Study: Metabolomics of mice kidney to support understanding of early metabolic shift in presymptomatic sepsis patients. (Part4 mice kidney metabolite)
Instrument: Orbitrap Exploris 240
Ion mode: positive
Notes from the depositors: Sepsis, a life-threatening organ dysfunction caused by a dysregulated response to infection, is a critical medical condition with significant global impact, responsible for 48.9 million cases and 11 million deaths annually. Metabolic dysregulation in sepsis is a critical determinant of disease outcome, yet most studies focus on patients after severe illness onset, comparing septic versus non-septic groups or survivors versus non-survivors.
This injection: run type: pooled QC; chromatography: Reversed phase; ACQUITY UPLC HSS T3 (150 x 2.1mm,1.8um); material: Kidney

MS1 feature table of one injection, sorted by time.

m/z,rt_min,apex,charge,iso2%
520.340,10.39,4.3e5,1,-
364.342,10.44,3.6e5,1,-
471.237,10.44,3.5e5,1,-
371.101,10.47,8.7e5,1,24
228.232,10.50,3.9e5,-,-
688.521,10.53,3.1e5,1,-
644.495,10.56,4.3e5,-,-
515.263,10.56,2.6e5,-,-
488.325,10.57,5.8e5,1,-
408.369,10.57,4.6e5,1,-
379.238,10.59,6.3e5,1,-
250.086,10.59,4.0e5,-,-
546.356,10.61,3.1e5,1,-
303.253,10.65,1.2e6,1,-
285.242,10.65,9.8e5,1,-
172.133,10.65,8.6e5,1,-
194.115,10.65,6.8e5,-,-
155.107,10.65,5.1e5,-,-
341.209,10.65,2.7e5,-,-
188.128,10.65,2.6e5,-,-
532.351,10.69,6.0e5,1,-
452.395,10.69,5.4e5,1,-
705.437,10.72,2.6e5,2,-
683.424,10.77,3.2e5,2,-
600.468,10.78,5.2e5,-,-
661.411,10.79,4.5e5,2,-
556.442,10.80,6.3e5,-,-
496.421,10.81,6.5e5,1,-
576.378,10.81,2.8e5,-,-
639.398,10.82,6.3e5,2,-
368.425,10.82,3.0e5,-,-
512.416,10.83,5.7e5,1,-
485.811,10.86,1.2e6,-,-
294.920,10.86,7.6e5,-,-
617.385,10.86,7.1e5,2,-
503.822,10.86,6.4e5,-,-
149.961,10.87,5.3e5,-,-
468.390,10.87,5.0e5,1,-
595.372,10.88,8.5e5,2,-
424.364,10.88,4.1e5,-,-
336.326,10.89,3.1e5,1,-
573.359,10.91,8.6e5,2,-
540.447,10.92,3.7e5,1,-
551.346,10.95,8.5e5,2,-
399.359,10.96,4.7e5,1,-
584.438,10.96,2.8e5,-,-
529.332,10.98,8.0e5,2,-
732.547,11.00,3.2e5,1,-
507.319,11.01,7.2e5,2,-
540.411,11.01,2.6e5,1,-
253.214,11.03,8.0e5,1,-
688.521,11.03,5.2e5,1,-
255.232,11.03,4.2e5,-,-
644.495,11.05,6.9e5,1,-
485.306,11.05,3.2e5,-,-
522.356,11.07,9.9e5,1,-
496.385,11.07,2.4e5,-,-
600.468,11.09,8.4e5,1,-
908.552,11.09,2.9e5,1,-
414.270,11.10,2.8e5,-,-
556.442,11.11,1.0e6,1,-
413.266,11.13,1.0e6,-,-
864.526,11.13,3.6e5,1,-
512.416,11.14,1.1e6,1,7
358.368,11.14,2.6e5,-,-
468.390,11.17,1.3e6,1,6
275.258,11.18,2.1e6,1,-
820.500,11.18,4.3e5,1,-
654.332,11.20,1.7e6,1,8
424.364,11.20,1.3e6,1,-
292.285,11.20,3.3e5,-,-
659.288,11.20,3.2e5,-,-
637.306,11.20,2.8e5,-,-
776.474,11.21,3.8e5,1,-
380.337,11.22,9.3e5,1,-
363.311,11.22,5.7e5,1,-
319.284,11.23,9.1e5,1,-
336.311,11.23,6.2e5,1,-
732.447,11.25,3.2e5,1,-
269.248,11.29,3.2e5,1,-
688.421,11.30,2.9e5,1,-
746.563,11.40,2.9e5,1,-
702.537,11.44,4.1e5,-,-
658.510,11.48,6.3e5,1,-
614.484,11.49,7.9e5,1,-
571.461,11.54,3.6e5,-,-
698.264,11.55,1.0e6,1,-
553.408,11.56,5.1e5,1,-
570.458,11.57,9.5e5,-,-
526.432,11.58,1.0e6,1,-
482.405,11.60,8.8e5,1,-
678.338,11.60,4.8e5,-,-
438.379,11.63,6.1e5,-,-
371.363,11.64,2.6e5,1,-
394.353,11.64,2.5e5,-,-
255.232,11.66,4.6e5,1,-
315.253,11.69,4.6e5,1,-
661.312,11.71,2.7e5,-,-
371.316,11.74,1.1e6,1,-
683.294,11.74,6.7e5,-,-
702.537,11.74,3.6e5,1,-
554.176,11.75,5.3e5,1,34
371.101,11.75,3.1e5,1,-
393.298,11.75,3.0e5,-,-
614.484,11.82,6.6e5,1,-
430.389,11.84,7.2e5,1,-
570.458,11.85,7.8e5,1,-
526.432,11.91,8.7e5,1,-
482.405,11.94,7.5e5,1,-
642.479,11.95,2.5e5,-,-
438.379,11.98,5.4e5,-,-
300.290,12.00,3.4e5,-,-
388.394,12.01,2.6e5,-,-
87.083,12.03,4.4e5,-,-
598.453,12.03,2.8e5,1,-
87.077,12.09,2.7e5,-,-
554.429,12.12,3.1e5,1,-
510.400,12.16,2.8e5,1,-
278.245,12.18,9.4e5,1,-
570.458,12.28,2.5e5,1,-
526.432,12.31,2.9e5,1,-
482.405,12.37,2.9e5,1,-
479.371,12.41,3.7e5,-,-
289.274,12.42,2.9e5,-,-
438.379,12.42,2.8e5,-,-
554.429,12.45,2.6e5,1,-
628.500,12.72,2.8e5,1,-
584.473,12.76,3.5e5,1,-
87.077,12.80,2.9e5,-,-
540.447,12.82,3.8e5,1,-
806.570,12.82,2.5e5,-,-
496.421,12.86,4.1e5,1,-
304.261,12.91,3.1e5,-,-
282.279,12.92,1.1e6,1,-
452.395,12.92,3.4e5,-,-
683.544,13.01,5.1e5,1,-
369.240,13.02,1.7e6,1,-
348.311,13.02,1.6e6,1,-
239.237,13.02,3.8e5,-,-
374.307,13.02,2.7e5,-,-
362.327,13.03,4.4e5,1,-
87.082,13.13,3.9e5,-,-
496.421,13.17,2.5e5,-,-
660.309,13.31,2.1e6,1,-
481.818,13.31,2.0e6,-,-
502.839,13.31,2.0e6,-,-
308.899,13.31,1.8e6,-,-
507.794,13.31,1.5e6,-,-
331.284,13.31,1.5e6,1,-
521.773,13.31,1.1e6,-,-
359.316,13.31,1.1e6,-,-
149.961,13.31,8.8e5,-,-
628.551,13.31,7.3e5,1,-
313.274,13.31,7.1e5,-,-
366.285,13.31,6.7e5,-,-
181.987,13.31,6.6e5,-,-
349.259,13.31,6.0e5,-,-
491.810,13.31,5.8e5,-,-
540.447,13.31,5.0e5,1,-
119.959,13.31,5.0e5,-,-
368.426,13.31,5.0e5,-,-
438.379,13.31,4.7e5,-,-
526.432,13.31,4.7e5,-,-
332.252,13.31,3.9e5,-,-
521.831,13.31,3.8e5,-,-
482.406,13.31,3.7e5,-,-
131.961,13.31,3.6e5,-,-
565.568,13.31,3.5e5,-,-
496.421,13.31,3.4e5,-,-
148.977,13.31,3.2e5,-,-
439.379,13.31,3.2e5,-,-
570.457,13.31,3.1e5,-,-
537.536,13.31,3.0e5,-,-
388.255,13.31,3.0e5,-,-
468.390,13.31,2.9e5,-,-
512.416,13.31,2.9e5,-,-
548.452,13.31,2.8e5,-,-
427.378,13.31,2.6e5,-,-
424.363,13.31,2.6e5,-,-
134.959,13.31,2.6e5,-,-
565.353,13.31,2.4e5,2,-
584.473,13.31,2.4e5,-,-
87.082,13.47,4.7e5,1,-
540.447,13.89,2.6e5,1,-
496.421,13.98,2.6e5,1,-
452.395,14.04,2.7e5,1,-
303.289,14.08,2.5e5,-,-
294.920,14.23,3.2e5,-,-
503.822,14.23,2.8e5,-,-
654.259,14.26,6.2e5,-,-
485.811,14.29,1.9e6,-,-
503.822,14.29,1.1e6,-,-
294.920,14.29,4.4e5,-,-
470.812,14.29,4.3e5,-,-
507.794,14.29,3.8e5,-,-
521.773,14.29,2.7e5,-,-
670.233,14.32,2.6e5,-,-
503.822,14.36,3.0e5,-,-
632.277,14.36,2.7e5,-,-
649.304,14.38,3.5e5,1,-
412.379,14.85,2.4e5,1,-
628.195,14.91,2.8e5,-,-
